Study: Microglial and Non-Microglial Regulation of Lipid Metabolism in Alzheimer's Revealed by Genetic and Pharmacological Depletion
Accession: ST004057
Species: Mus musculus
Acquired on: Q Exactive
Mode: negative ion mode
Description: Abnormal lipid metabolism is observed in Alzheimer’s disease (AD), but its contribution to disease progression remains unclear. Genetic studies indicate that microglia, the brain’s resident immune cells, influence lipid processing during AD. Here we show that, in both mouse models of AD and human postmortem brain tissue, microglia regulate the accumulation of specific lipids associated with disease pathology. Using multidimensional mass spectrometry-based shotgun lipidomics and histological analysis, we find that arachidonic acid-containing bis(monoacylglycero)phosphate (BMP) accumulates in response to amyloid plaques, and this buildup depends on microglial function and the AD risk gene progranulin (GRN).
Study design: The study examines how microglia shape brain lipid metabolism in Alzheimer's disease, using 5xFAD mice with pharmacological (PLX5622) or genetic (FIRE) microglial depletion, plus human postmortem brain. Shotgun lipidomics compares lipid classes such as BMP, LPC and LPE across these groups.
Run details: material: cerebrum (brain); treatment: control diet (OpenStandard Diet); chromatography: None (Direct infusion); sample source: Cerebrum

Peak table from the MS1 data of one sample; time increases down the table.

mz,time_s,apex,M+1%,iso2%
818.952,70,2.2e4,-,-
642.961,70,2.2e4,-,-
850.520,70,2.2e4,-,-
629.422,70,2.1e4,-,-
693.443,70,2.0e4,-,-
664.346,70,2.0e4,-,-
758.969,70,1.9e4,-,-
744.951,70,1.9e4,-,-
625.942,70,7.3e4,42,-
710.468,70,3.9e4,84,-
617.945,70,3.4e4,-,-
759.476,70,2.9e4,-,-
834.947,70,2.5e4,-,-
704.959,70,2.2e4,-,-
576.447,70,2.2e4,-,-
719.398,70,2.1e4,-,-
720.516,70,2.0e4,-,-
802.956,70,1.9e4,-,-
714.497,70,1.7e4,-,-
556.948,70,1.3e4,-,-
794.947,71,1.6e4,-,-
610.956,71,9.8e4,-,-
576.953,71,9.0e4,-,-
860.939,71,8.7e4,-,-
676.947,71,7.3e4,-,-
756.934,71,6.7e4,-,-
790.936,71,6.5e4,-,-
573.328,71,5.1e4,-,-
572.263,71,4.8e4,-,-
936.935,71,4.5e4,-,-
674.949,71,3.8e4,-,-
810.943,71,3.8e4,-,-
584.949,71,3.8e4,-,-
702.963,71,3.4e4,-,-
609.453,71,3.2e4,-,-
600.944,71,3.2e4,-,-
825.929,71,3.1e4,-,-
970.936,71,3.0e4,-,-
840.932,71,3.0e4,-,-
668.962,71,2.9e4,-,-
661.956,71,2.5e4,-,-
758.932,71,2.5e4,-,-
990.922,71,2.3e4,-,-
660.446,71,2.1e4,-,-
585.363,71,1.8e4,-,-
875.927,71,1.8e4,-,-
819.842,71,1.8e4,-,-
653.962,71,1.7e4,-,-
822.926,71,1.6e4,-,-
667.942,71,1.6e4,-,-
611.094,71,1.5e4,-,-
606.962,74,8.3e3,-,-
752.960,74,7.0e3,-,-
780.949,75,1.2e4,-,-
660.387,75,1.1e4,-,-
645.387,75,1.0e4,-,-
601.321,75,8.2e3,-,-
578.272,75,4.0e4,-,-
567.407,75,2.6e4,-,-
595.438,75,2.5e4,-,-
576.447,75,2.1e4,-,-
746.486,75,2.0e4,-,-
734.953,75,1.1e4,-,-
757.937,75,1.0e4,-,-
709.438,78,6.7e4,-,-
737.993,78,6.5e4,-,-
710.431,78,5.2e4,-,-
747.477,78,4.8e4,-,-
709.369,78,4.5e4,-,-
723.978,78,4.4e4,-,-
794.545,78,4.1e4,-,-
825.930,78,3.9e4,-,-
600.944,78,3.8e4,-,-
758.932,78,3.7e4,-,-
972.831,78,3.7e4,-,-
974.785,78,3.5e4,-,-
759.938,78,3.4e4,-,-
938.830,78,3.3e4,-,-
942.924,78,2.8e4,-,-
722.970,78,2.8e4,-,-
941.803,78,2.4e4,-,-
834.946,78,2.3e4,-,-
968.941,78,2.3e4,-,-
712.986,78,2.1e4,-,-
854.495,78,1.9e4,-,-
595.913,78,1.9e4,-,-
643.382,78,1.8e4,-,-
806.528,78,1.8e4,-,-
577.454,78,1.8e4,-,-
728.903,78,1.8e4,-,-
972.916,78,1.7e4,-,-
661.956,78,1.7e4,-,-
834.566,78,1.7e4,-,-
720.954,78,1.7e4,-,-
918.945,78,1.7e4,-,-
578.913,78,1.6e4,-,-
633.331,78,1.5e4,-,-
573.265,78,1.5e4,-,-
611.093,78,1.5e4,-,-
651.405,78,1.5e4,-,-
568.450,78,1.4e4,-,-
959.923,78,1.3e4,-,-
646.952,78,1.3e4,-,-
975.919,78,1.1e4,-,-
794.948,79,1.8e4,-,-
679.358,79,1.5e4,-,-
660.386,79,1.2e4,-,-
725.490,80,3.7e4,-,-
704.303,80,2.5e4,-,-
581.965,80,2.4e4,-,-
763.508,80,2.4e4,-,-
659.548,80,2.0e4,-,-
593.422,80,2.0e4,-,-
758.386,80,1.6e4,-,-
710.970,80,1.5e4,-,-
653.961,80,1.5e4,-,-
604.324,80,1.5e4,-,-
599.378,80,1.3e4,-,-
625.447,80,1.3e4,-,-
855.651,80,1.3e4,-,-
742.537,80,1.3e4,-,-
860.541,80,1.1e4,-,-
795.516,80,1.1e4,-,-
632.328,80,4.1e4,-,-
741.382,80,2.9e4,51,-
784.986,80,2.6e4,-,-
722.950,80,1.7e4,-,-
863.562,81,6.0e4,53,-
663.422,81,4.7e4,39,-
836.941,81,4.7e4,-,-
797.531,81,4.4e4,62,-
617.945,81,4.4e4,-,-
595.438,81,4.0e4,-,-
808.511,81,3.9e4,-,-
706.938,81,3.6e4,-,-
860.590,81,3.4e4,50,-
756.471,81,3.4e4,-,-
665.438,81,3.2e4,-,-
842.588,81,3.2e4,164,-
886.604,81,3.1e4,-,-
606.888,81,2.9e4,-,-
567.407,81,2.7e4,-,-
601.360,81,2.7e4,-,-
908.922,81,2.6e4,-,-
861.546,81,2.6e4,-,-
613.952,81,2.3e4,-,-
922.919,81,2.3e4,-,-
841.635,81,2.2e4,-,-
735.455,81,2.2e4,-,-
812.578,81,2.1e4,-,-
615.406,81,2.1e4,-,-
628.909,81,2.1e4,-,-
774.941,81,2.0e4,-,-
795.548,81,2.0e4,-,-
648.500,81,2.0e4,-,-
623.467,81,2.0e4,-,-
672.953,81,1.9e4,-,-
822.927,81,1.9e4,-,-
910.936,81,1.8e4,-,-
550.947,81,1.8e4,-,-
764.521,81,1.6e4,-,-
585.487,81,1.6e4,-,-
744.951,81,1.5e4,-,-
608.941,81,1.5e4,-,-
758.495,81,1.5e4,-,-
555.440,81,1.5e4,-,-
620.960,81,1.5e4,-,-
884.830,81,1.4e4,-,-
694.528,81,1.3e4,-,-
800.498,81,1.3e4,-,-
553.968,81,1.3e4,-,-
701.510,81,9.8e4,52,15
675.939,81,9.7e4,50,-
832.547,81,9.6e4,46,-
749.492,81,9.1e4,88,-
610.956,81,8.9e4,-,-
574.955,81,8.9e4,30,-
640.946,81,8.7e4,51,-
594.961,81,8.7e4,-,-
857.465,81,8.2e4,50,-
742.938,81,8.1e4,-,-
566.952,81,7.9e4,-,-
790.936,81,7.8e4,30,80
761.491,81,7.6e4,101,-
756.934,81,7.6e4,18,-
860.939,81,7.5e4,23,-
816.574,81,7.0e4,51,-
878.495,81,7.0e4,53,-
725.935,81,6.8e4,-,-
856.928,81,6.8e4,24,45
558.953,81,6.7e4,34,-
804.516,81,6.5e4,58,-
748.482,81,6.5e4,90,-
865.499,81,6.3e4,51,-
881.515,81,6.3e4,-,-
766.537,81,6.0e4,51,30
740.940,81,6.0e4,42,28
808.548,81,5.9e4,40,-
723.494,81,5.9e4,36,-
820.511,81,5.9e4,49,-
